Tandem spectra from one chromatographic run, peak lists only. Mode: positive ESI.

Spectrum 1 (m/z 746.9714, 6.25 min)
mz = [87.043, 89.058, 117.090, 121.065, 131.070, 133.086, 134.089, 144.078, 146.095, 165.091, 166.093, 175.101, 177.113, 199.121, 209.114, 221.137, 247.206, 248.216, 265.165, 273.223, 291.233, 331.177, 335.256, 385.178, 407.204, 451.238, 624.701, 735.982, 736.487, 738.461, 738.979, 739.974, 744.492, 745.000, 745.421, 746.972]
intensity = [12, 19, 4, 6, 5, 34, 4, 3, 5, 3, 5, 6, 11, 6, 4, 7, 14, 4, 5, 3, 17, 4, 6, 5, 9, 5, 4, 9, 9, 6, 6, 4, 25, 26, 4, 100]

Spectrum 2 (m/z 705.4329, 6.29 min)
mz = [85.100, 87.042, 89.058, 117.091, 121.063, 124.078, 133.084, 144.078, 149.091, 155.095, 165.090, 166.089, 177.112, 178.112, 188.105, 199.125, 221.138, 243.151, 247.205, 265.167, 283.178, 291.232, 292.238, 317.247, 335.263, 407.200, 451.232, 495.252, 642.364, 694.439, 694.935, 695.431, 702.419, 702.946, 703.449, 705.424]
intensity = [4, 5, 14, 2, 5, 5, 18, 3, 2, 5, 5, 2, 17, 2, 2, 5, 7, 5, 10, 4, 2, 7, 3, 2, 2, 4, 4, 3, 3, 4, 6, 3, 2, 63, 46, 100]

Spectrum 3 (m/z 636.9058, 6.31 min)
mz = [80.054, 87.043, 89.058, 90.063, 121.064, 131.070, 133.085, 144.077, 146.098, 147.077, 155.098, 165.093, 166.090, 177.113, 199.125, 221.136, 232.133, 243.152, 247.204, 265.162, 291.232, 309.190, 353.216, 399.246, 407.201, 451.232, 496.260, 565.316, 595.348, 625.921, 626.429, 628.391, 628.893, 634.428, 634.933, 636.904]
intensity = [6, 9, 34, 6, 11, 8, 42, 6, 5, 8, 13, 15, 5, 26, 8, 9, 7, 9, 15, 5, 16, 7, 5, 5, 9, 10, 5, 6, 6, 11, 10, 18, 17, 25, 18, 100]

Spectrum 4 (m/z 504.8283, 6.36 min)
mz = [85.100, 89.058, 121.064, 127.150, 133.086, 144.078, 165.090, 166.085, 177.113, 195.145, 199.124, 210.118, 221.135, 247.200, 253.141, 254.145, 267.173, 291.234, 330.744, 333.208, 387.243, 407.205, 433.234, 433.749, 462.279, 496.320, 497.318, 502.853, 504.827]
intensity = [48, 100, 30, 13, 62, 20, 44, 15, 20, 14, 27, 39, 15, 19, 13, 18, 19, 37, 12, 23, 13, 15, 13, 16, 13, 29, 13, 19, 23]

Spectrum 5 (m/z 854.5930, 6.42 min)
mz = [85.099, 87.036, 89.059, 121.070, 133.083, 147.081, 159.120, 165.087, 175.097, 177.112, 193.120, 207.099, 222.166, 227.121, 247.203, 248.209, 291.232, 297.210, 309.190, 360.059, 489.323, 511.672, 523.245, 676.905, 681.877, 713.447, 765.374, 773.426, 793.409, 823.213, 850.498, 851.496, 852.473, 852.527, 852.578, 854.584]
intensity = [12, 9, 35, 9, 24, 20, 10, 15, 9, 38, 9, 9, 12, 10, 15, 9, 45, 10, 9, 10, 9, 10, 11, 9, 9, 9, 9, 14, 9, 8, 11, 22, 21, 13, 10, 100]

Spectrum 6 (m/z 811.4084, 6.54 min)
mz = [89.051, 117.067, 133.084, 159.119, 161.138, 169.100, 177.111, 211.151, 226.036, 235.134, 310.257, 450.312, 451.294, 511.301, 512.314, 569.348, 571.325, 572.320, 574.411, 601.910, 629.363, 631.350, 670.373, 689.394, 691.368, 692.373, 742.364, 750.443, 751.392, 752.397, 807.511, 807.998, 808.417, 809.430, 809.566, 811.413]
intensity = [3, 2, 6, 4, 4, 3, 3, 3, 2, 2, 3, 3, 4, 7, 3, 5, 9, 3, 2, 3, 4, 8, 2, 4, 7, 7, 2, 3, 14, 11, 2, 3, 3, 27, 4, 100]

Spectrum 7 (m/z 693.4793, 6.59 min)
mz = [124.082, 131.072, 133.087, 134.089, 139.073, 146.105, 160.122, 166.064, 173.118, 175.106, 177.040, 177.109, 184.071, 225.113, 261.221, 272.136, 292.848, 295.839, 325.281, 363.261, 395.258, 525.169, 552.531, 559.323, 575.319, 601.320, 603.371, 604.249, 625.023, 635.319, 646.781, 652.938, 690.091, 690.530, 691.534, 693.475]
intensity = [3, 1, 2, 1, 1, 1, 1, 1, 1, 1, 2, 1, 2, 1, 2, 2, 2, 1, 2, 1, 1, 1, 2, 1, 1, 2, 1, 1, 1, 1, 1, 1, 1, 2, 3, 100]

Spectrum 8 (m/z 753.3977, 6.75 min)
mz = [83.047, 133.088, 135.118, 159.118, 173.136, 201.103, 201.153, 223.148, 247.206, 262.172, 265.255, 300.157, 327.744, 392.871, 397.712, 453.273, 475.317, 483.157, 484.989, 512.340, 513.309, 571.355, 573.340, 577.341, 583.897, 633.365, 634.368, 691.397, 693.390, 695.400, 727.461, 749.436, 750.448, 751.436, 751.523, 753.405]
intensity = [4, 10, 6, 9, 5, 5, 5, 4, 6, 5, 4, 5, 5, 5, 6, 4, 4, 5, 4, 6, 7, 13, 8, 6, 6, 12, 11, 6, 16, 5, 5, 10, 6, 38, 21, 100]

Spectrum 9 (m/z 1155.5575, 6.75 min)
mz = [159.115, 180.161, 186.118, 201.087, 209.121, 211.144, 214.112, 317.232, 417.352, 531.147, 554.263, 556.823, 561.380, 735.393, 736.406, 773.774, 795.415, 795.482, 824.282, 849.304, 916.462, 947.165, 973.511, 975.505, 976.501, 995.874, 1035.527, 1036.498, 1094.517, 1095.522, 1097.550, 1097.598, 1128.482, 1152.567, 1153.593, 1155.555]
intensity = [8, 8, 9, 11, 14, 12, 8, 8, 7, 7, 7, 7, 10, 9, 9, 10, 17, 8, 9, 7, 9, 9, 9, 7, 8, 10, 9, 9, 8, 9, 8, 8, 10, 10, 35, 100]

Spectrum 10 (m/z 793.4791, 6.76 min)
mz = [117.099, 121.065, 125.093, 133.084, 147.113, 183.120, 184.117, 201.165, 205.147, 273.184, 283.207, 297.834, 309.253, 350.046, 372.035, 430.297, 511.306, 549.332, 589.280, 595.342, 603.207, 604.829, 637.864, 729.398, 731.432, 747.483, 747.514, 756.951, 768.802, 787.455, 789.049, 789.571, 790.447, 790.492, 790.565, 790.931]
intensity = [41, 31, 38, 67, 38, 34, 33, 38, 36, 30, 30, 31, 33, 35, 40, 33, 55, 32, 36, 47, 34, 31, 36, 48, 40, 100, 99, 30, 52, 45, 49, 61, 41, 40, 55, 45]

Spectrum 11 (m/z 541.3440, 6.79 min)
mz = [89.059, 133.080, 166.128, 175.135, 177.117, 188.099, 203.097, 243.177, 247.206, 265.148, 268.145, 280.180, 293.960, 319.181, 371.254, 375.191, 396.328, 402.381, 403.185, 425.187, 428.116, 439.246, 440.252, 447.311, 497.260, 530.357, 530.859, 538.245, 539.065, 539.306, 539.361, 541.343]
intensity = [14, 7, 6, 8, 5, 6, 5, 7, 12, 6, 6, 6, 5, 5, 9, 7, 5, 6, 5, 5, 7, 10, 6, 5, 7, 14, 9, 5, 6, 8, 11, 100]

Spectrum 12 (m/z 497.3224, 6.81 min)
mz = [81.072, 89.059, 93.068, 123.118, 133.086, 149.135, 155.102, 177.114, 188.101, 210.113, 222.134, 233.227, 254.140, 271.261, 279.710, 315.226, 319.269, 375.249, 377.209, 382.163, 395.223, 401.473, 419.389, 435.272, 436.275, 440.175, 459.045, 464.245, 486.331, 486.835, 487.336, 494.304, 495.297, 497.321]
intensity = [6, 12, 9, 5, 7, 10, 5, 6, 5, 10, 4, 9, 5, 4, 5, 7, 9, 20, 6, 5, 7, 5, 5, 28, 13, 5, 5, 5, 10, 9, 6, 7, 100, 52]

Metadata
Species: Homo sapiens
Acquired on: maXis
Study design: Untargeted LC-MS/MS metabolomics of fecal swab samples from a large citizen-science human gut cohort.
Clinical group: unhealthy (not otherwise specified)
Material: feces
Extract: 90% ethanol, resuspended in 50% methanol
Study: AmericanGut3K dataset
